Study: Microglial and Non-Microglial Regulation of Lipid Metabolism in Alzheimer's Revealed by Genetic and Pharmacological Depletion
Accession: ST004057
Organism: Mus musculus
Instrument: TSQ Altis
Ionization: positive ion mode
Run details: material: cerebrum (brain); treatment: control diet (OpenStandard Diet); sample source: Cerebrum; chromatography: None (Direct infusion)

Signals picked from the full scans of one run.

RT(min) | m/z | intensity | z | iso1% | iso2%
9.76 | 970.5 | 2.2e5 | - | - | -
9.76 | 504.3 | 1.9e5 | - | - | -
9.78 | 964.7 | 2.7e5 | - | - | -
9.78 | 492.3 | 2.3e5 | - | - | -
9.78 | 559.0 | 2.1e5 | - | - | -
9.80 | 962.0 | 2.5e5 | - | - | -
9.80 | 977.7 | 2.5e5 | - | - | -
9.80 | 660.4 | 2.5e5 | - | - | -
9.80 | 921.2 | 2.2e5 | - | - | -
9.80 | 980.9 | 2.1e5 | - | - | -
9.80 | 523.2 | 2.1e5 | - | - | -
9.83 | 627.4 | 2.6e5 | - | - | -
9.83 | 495.2 | 2.4e5 | - | - | -
9.83 | 471.1 | 2.4e5 | - | - | -
9.83 | 483.2 | 2.3e5 | - | - | -
9.83 | 611.3 | 2.3e5 | - | - | -
9.83 | 985.7 | 2.2e5 | - | - | -
9.83 | 607.3 | 2.1e5 | - | - | -
9.83 | 468.3 | 2.1e5 | - | - | -
9.83 | 392.2 | 1.8e5 | - | - | -
9.85 | 666.6 | 2.3e5 | - | - | -
9.85 | 542.2 | 2.1e5 | - | - | -
9.85 | 424.2 | 1.9e5 | - | - | -
9.85 | 464.3 | 1.7e5 | - | - | -
9.85 | 706.2 | 1.6e5 | - | - | -
9.87 | 929.8 | 2.7e5 | - | - | -
9.87 | 515.3 | 2.7e5 | - | - | -
9.87 | 443.2 | 2.4e5 | - | - | -
9.87 | 959.9 | 2.2e5 | - | - | -
9.87 | 612.5 | 2.2e5 | - | - | -
9.87 | 636.2 | 2.0e5 | - | - | -
9.87 | 404.2 | 1.9e5 | - | - | -
9.89 | 649.5 | 2.7e5 | - | - | -
9.89 | 671.5 | 2.7e5 | - | - | -
9.89 | 973.7 | 2.4e5 | - | - | -
9.89 | 992.3 | 2.2e5 | - | - | -
9.89 | 620.3 | 2.2e5 | - | - | -
9.89 | 656.4 | 2.1e5 | - | - | -
9.89 | 352.2 | 2.0e5 | - | - | -
9.91 | 395.1 | 2.6e5 | - | - | -
9.91 | 976.5 | 2.6e5 | - | - | -
9.91 | 971.7 | 2.5e5 | - | - | -
9.91 | 963.8 | 2.3e5 | - | - | -
9.91 | 946.9 | 1.9e5 | - | - | -
9.93 | 719.2 | 2.7e5 | - | - | -
9.93 | 469.2 | 2.6e5 | - | - | -
9.93 | 615.1 | 2.6e5 | - | - | -
9.93 | 371.1 | 2.5e5 | - | - | -
9.93 | 596.7 | 2.4e5 | - | - | -
9.93 | 555.3 | 2.3e5 | - | - | -
9.93 | 660.7 | 2.2e5 | - | - | -
9.93 | 618.1 | 2.2e5 | - | - | -
9.93 | 644.5 | 1.9e5 | - | - | -
9.93 | 512.9 | 1.8e5 | - | - | -
9.96 | 975.5 | 2.6e5 | - | - | -
9.96 | 989.5 | 2.4e5 | - | - | -
9.96 | 882.1 | 2.2e5 | - | - | -
9.96 | 634.6 | 2.2e5 | - | - | -
9.98 | 729.3 | 2.7e5 | - | - | -
9.98 | 930.9 | 2.6e5 | - | - | -
9.98 | 962.6 | 2.4e5 | - | - | -
9.98 | 919.1 | 2.4e5 | - | - | -
9.98 | 460.3 | 2.3e5 | - | - | -
9.98 | 886.9 | 2.0e5 | - | - | -
10.00 | 888.3 | 2.8e5 | - | - | -
10.00 | 658.5 | 2.3e5 | - | - | -
10.02 | 989.9 | 2.4e5 | - | - | -
10.02 | 577.0 | 2.3e5 | - | - | -
10.02 | 609.9 | 2.3e5 | - | - | -
10.02 | 984.9 | 2.3e5 | - | - | -
10.02 | 557.2 | 2.1e5 | - | - | -
10.02 | 664.7 | 1.9e5 | - | - | -
12.03 | 686.2 | 2.5e5 | - | - | -
12.03 | 979.9 | 2.3e5 | - | - | -
12.03 | 649.0 | 2.1e5 | - | - | -
12.03 | 556.2 | 1.7e5 | - | - | -
12.04 | 958.9 | 2.3e5 | 1 | 82 | -
12.04 | 645.1 | 2.2e5 | - | - | -
12.04 | 625.5 | 2.2e5 | - | - | -
12.06 | 930.3 | 2.7e5 | - | - | -
12.06 | 689.8 | 2.7e5 | - | - | -
12.06 | 859.0 | 2.6e5 | - | - | -
12.06 | 980.3 | 2.5e5 | - | - | -
12.06 | 544.3 | 2.2e5 | - | - | -
12.08 | 560.3 | 2.7e5 | - | - | -
12.08 | 950.6 | 2.7e5 | - | - | -
12.08 | 892.1 | 2.5e5 | - | - | -
12.08 | 664.3 | 1.9e5 | - | - | -
12.09 | 977.1 | 2.7e5 | - | - | -
12.09 | 874.9 | 2.6e5 | - | - | -
12.09 | 602.4 | 2.6e5 | - | - | -
12.09 | 665.5 | 2.5e5 | - | - | -
12.09 | 974.2 | 2.4e5 | - | - | -
12.09 | 923.9 | 2.3e5 | - | - | -
12.09 | 522.8 | 2.0e5 | - | - | -
12.09 | 557.5 | 1.9e5 | - | - | -
12.09 | 880.9 | 1.9e5 | - | - | -
12.09 | 584.5 | 1.8e5 | - | - | -
12.09 | 567.7 | 1.7e5 | - | - | -
12.09 | 582.4 | 1.6e5 | - | - | -
12.11 | 959.6 | 2.5e5 | - | - | -
12.11 | 622.0 | 2.3e5 | - | - | -
12.11 | 598.2 | 2.3e5 | - | - | -
12.11 | 566.3 | 2.3e5 | - | - | -
12.11 | 706.2 | 2.2e5 | - | - | -
12.11 | 963.5 | 2.2e5 | - | - | -
12.11 | 642.9 | 2.1e5 | - | - | -
12.11 | 986.2 | 1.9e5 | - | - | -
12.11 | 936.0 | 1.2e5 | - | - | -
12.13 | 967.5 | 2.5e5 | - | - | -
12.13 | 639.0 | 2.4e5 | - | - | -
12.13 | 671.5 | 2.2e5 | - | - | -
12.13 | 566.6 | 1.3e5 | - | - | -
12.14 | 587.4 | 2.7e5 | - | - | -
12.14 | 545.3 | 2.7e5 | - | - | -
12.14 | 984.5 | 2.7e5 | 1 | 91 | -
12.14 | 905.7 | 2.6e5 | - | - | -
12.14 | 619.0 | 2.6e5 | - | - | -
12.14 | 937.9 | 2.5e5 | - | - | -
12.14 | 971.0 | 2.4e5 | - | - | -
12.14 | 625.8 | 2.3e5 | - | - | -
12.14 | 610.4 | 2.0e5 | - | - | -
12.14 | 998.9 | 1.9e5 | - | - | -
12.14 | 592.0 | 1.9e5 | - | - | -
12.14 | 553.9 | 1.9e5 | - | - | -
12.16 | 927.2 | 2.4e5 | - | - | -
12.16 | 542.2 | 2.3e5 | - | - | -
12.16 | 578.4 | 2.1e5 | - | - | -
12.18 | 947.6 | 2.5e5 | - | - | -
12.18 | 640.5 | 2.3e5 | - | - | -
12.18 | 638.6 | 2.3e5 | - | - | -
12.18 | 513.3 | 2.1e5 | - | - | -
12.19 | 988.5 | 2.7e5 | - | - | -
12.19 | 903.2 | 2.6e5 | - | - | -
12.19 | 661.1 | 2.6e5 | - | - | -
12.19 | 908.8 | 2.6e5 | - | - | -
12.19 | 627.3 | 2.5e5 | - | - | -
12.19 | 628.9 | 2.5e5 | - | - | -
12.19 | 569.1 | 2.5e5 | - | - | -
12.19 | 902.1 | 1.9e5 | - | - | -
12.19 | 585.0 | 1.6e5 | - | - | -
12.21 | 672.4 | 2.7e5 | - | - | -
12.21 | 932.7 | 2.6e5 | - | - | -
12.21 | 963.7 | 2.6e5 | - | - | -
12.21 | 534.3 | 2.4e5 | - | - | -
12.21 | 965.9 | 2.2e5 | - | - | -
12.21 | 626.3 | 2.1e5 | - | - | -
12.21 | 584.3 | 1.8e5 | - | - | -
12.21 | 500.4 | 1.7e5 | - | - | -
12.23 | 984.1 | 2.3e5 | - | - | -
12.23 | 515.0 | 2.2e5 | - | - | -
12.23 | 562.2 | 1.8e5 | - | - | -
12.23 | 512.4 | 1.7e5 | - | - | -
12.24 | 992.3 | 2.5e5 | 1 | 90 | -
12.24 | 865.3 | 2.5e5 | - | - | -
12.24 | 989.3 | 2.2e5 | - | - | -
12.24 | 664.7 | 2.2e5 | - | - | -
12.24 | 714.9 | 1.9e5 | - | - | -
12.24 | 590.3 | 1.9e5 | - | - | -
12.24 | 619.7 | 1.7e5 | - | - | -
12.26 | 545.6 | 2.6e5 | - | - | -
12.26 | 956.9 | 2.5e5 | - | - | -
12.26 | 598.5 | 2.4e5 | - | - | -
12.26 | 660.3 | 2.1e5 | - | - | -
12.26 | 586.1 | 1.4e5 | - | - | -
12.28 | 928.4 | 2.6e5 | - | - | -
12.29 | 962.7 | 2.4e5 | - | - | -
12.29 | 953.9 | 2.4e5 | - | - | -
12.29 | 936.0 | 2.3e5 | - | - | -
12.29 | 611.6 | 2.2e5 | - | - | -
12.29 | 658.0 | 2.0e5 | - | - | -
12.29 | 640.1 | 1.8e5 | - | - | -
12.31 | 953.5 | 2.6e5 | - | - | -
12.31 | 985.1 | 2.6e5 | - | - | -
12.31 | 659.6 | 2.5e5 | - | - | -
12.31 | 959.2 | 2.5e5 | - | - | -
12.31 | 947.0 | 2.4e5 | - | - | -
12.31 | 657.3 | 2.4e5 | - | - | -
12.31 | 927.1 | 2.3e5 | - | - | -
12.31 | 554.8 | 2.3e5 | - | - | -
12.31 | 978.4 | 2.1e5 | - | - | -
12.33 | 559.4 | 2.7e5 | - | - | -
12.33 | 938.3 | 2.7e5 | - | - | -
12.33 | 950.0 | 1.9e5 | - | - | -
12.34 | 983.6 | 2.6e5 | - | - | -
12.34 | 987.0 | 2.3e5 | - | - | -
12.34 | 951.3 | 2.3e5 | - | - | -
12.34 | 996.4 | 2.1e5 | - | - | -
12.34 | 524.1 | 2.0e5 | - | - | -
12.34 | 512.9 | 1.8e5 | - | - | -
12.34 | 892.0 | 1.4e5 | - | - | -
12.36 | 880.9 | 2.6e5 | - | - | -
12.36 | 667.7 | 2.5e5 | - | - | -
12.36 | 921.3 | 2.4e5 | - | - | -
12.36 | 982.1 | 2.3e5 | - | - | -
12.36 | 974.0 | 2.3e5 | - | - | -
12.36 | 590.4 | 2.1e5 | - | - | -
12.38 | 888.0 | 2.6e5 | - | - | -
12.38 | 949.4 | 2.5e5 | - | - | -
12.38 | 600.7 | 2.4e5 | - | - | -
